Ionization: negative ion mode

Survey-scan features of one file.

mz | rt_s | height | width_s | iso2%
499.126 | 87 | 9.9e1 | 4 | -
221.063 | 87 | 6.3e1 | 7 | -
318.902 | 87 | 4.8e1 | 6 | -
191.017 | 88 | 1.6e2 | 4 | -
111.008 | 88 | 1.4e2 | 4 | -
224.022 | 88 | 8.9e1 | 4 | -
406.943 | 88 | 4.2e1 | 7 | -
161.889 | 88 | 3.7e1 | 26 | -
436.037 | 89 | 2.0e2 | 4 | -
404.126 | 89 | 1.7e2 | 7 | -
438.034 | 89 | 4.7e1 | 5 | -
133.048 | 91 | 5.0e1 | 5 | -
500.099 | 92 | 5.8e1 | 8 | -
312.995 | 93 | 3.3e1 | 7 | -
631.167 | 94 | 6.8e1 | 9 | -
128.033 | 95 | 2.2e2 | 8 | -
246.939 | 96 | 4.1e1 | 18 | -
161.892 | 96 | 3.9e1 | 44 | -
115.002 | 97 | 1.5e2 | 8 | -
160.891 | 97 | 6.8e1 | 36 | -
258.893 | 97 | 5.4e1 | 6 | -
257.892 | 97 | 4.6e1 | 9 | -
164.893 | 97 | 4.4e1 | 34 | -
259.893 | 97 | 3.4e1 | 10 | -
262.896 | 97 | 3.4e1 | 8 | -
256.894 | 97 | 3.4e1 | 4 | -
246.935 | 97 | 3.3e1 | 17 | -
402.941 | 98 | 1.7e2 | 8 | -
515.944 | 98 | 9.8e1 | 6 | -
404.939 | 98 | 8.8e1 | 7 | -
286.934 | 98 | 7.5e1 | 8 | -
400.939 | 98 | 7.1e1 | 7 | -
156.893 | 98 | 5.8e1 | 39 | -
258.889 | 98 | 5.1e1 | 7 | -
254.893 | 98 | 4.1e1 | 8 | -
158.892 | 98 | 4.1e1 | 32 | -
384.968 | 98 | 3.1e1 | 7 | -
162.891 | 99 | 1.1e2 | 23 | -
260.892 | 99 | 8.0e1 | 7 | -
284.932 | 99 | 6.1e1 | 8 | -
159.892 | 99 | 6.0e1 | 41 | -
288.927 | 99 | 3.3e1 | 7 | -
250.939 | 101 | 3.8e1 | 10 | -
598.087 | 106 | 2.6e2 | 4 | -
440.033 | 107 | 5.9e2 | 4 | -
1045.301 | 107 | 1.8e2 | 4 | -
330.115 | 107 | 1.5e2 | 4 | -
554.120 | 107 | 7.4e1 | 7 | -
243.057 | 108 | 7.6e2 | 4 | -
110.024 | 108 | 1.5e2 | 3 | -
111.019 | 108 | 9.5e1 | 10 | -
122.968 | 108 | 8.0e1 | 7 | -
682.175 | 108 | 7.6e1 | 5 | -
388.953 | 108 | 6.7e1 | 5 | -
705.015 | 108 | 5.6e1 | 7 | -
763.207 | 109 | 1.1e3 | 4 | -
1177.349 | 109 | 9.5e1 | 5 | -
422.080 | 109 | 5.2e1 | 6 | -
1053.180 | 109 | 3.4e1 | 5 | -
667.059 | 110 | 7.8e2 | 6 | 52
665.058 | 110 | 3.6e2 | 6 | -
649.093 | 110 | 3.4e2 | 7 | 25
664.054 | 110 | 2.3e2 | 6 | -
671.047 | 110 | 1.3e2 | 7 | -
482.095 | 110 | 1.1e2 | 6 | -
660.060 | 110 | 7.0e1 | 6 | -
1336.122 | 110 | 5.7e1 | 6 | 73
706.052 | 110 | 5.3e1 | 4 | -
663.066 | 110 | 4.2e1 | 5 | -
611.136 | 111 | 3.1e4 | 5 | -
612.148 | 111 | 4.2e3 | 5 | -
613.142 | 111 | 2.5e3 | 5 | 9
1223.288 | 111 | 1.6e3 | 3 | 37
513.141 | 111 | 6.2e2 | 7 | -
1279.207 | 111 | 5.2e2 | 5 | 69
739.019 | 111 | 3.9e2 | 5 | 48
737.018 | 111 | 3.3e2 | 5 | -
306.073 | 111 | 3.1e2 | 5 | -
1277.204 | 111 | 2.9e2 | 5 | -
709.108 | 111 | 2.7e2 | 6 | -
736.019 | 111 | 2.2e2 | 5 | -
733.020 | 111 | 2.0e2 | 5 | 75
1261.241 | 111 | 2.0e2 | 6 | -
533.168 | 111 | 1.5e2 | 5 | -
593.130 | 111 | 1.3e2 | 4 | -
272.086 | 111 | 9.5e1 | 5 | -
674.029 | 111 | 7.7e1 | 5 | -
304.060 | 111 | 6.5e1 | 5 | -
633.113 | 111 | 5.1e1 | 8 | -
1276.184 | 112 | 1.1e2 | 5 | -
827.059 | 112 | 7.2e1 | 7 | -
950.191 | 113 | 2.6e2 | 3 | -
1003.101 | 113 | 1.3e2 | 4 | -
698.117 | 114 | 1.8e3 | 4 | -
338.044 | 114 | 1.2e3 | 4 | -
294.035 | 114 | 4.7e2 | 4 | -
713.048 | 114 | 2.7e2 | 3 | -
110.984 | 114 | 2.5e2 | 4 | -
1101.257 | 114 | 2.3e2 | 4 | -
983.230 | 114 | 1.8e2 | 4 | -
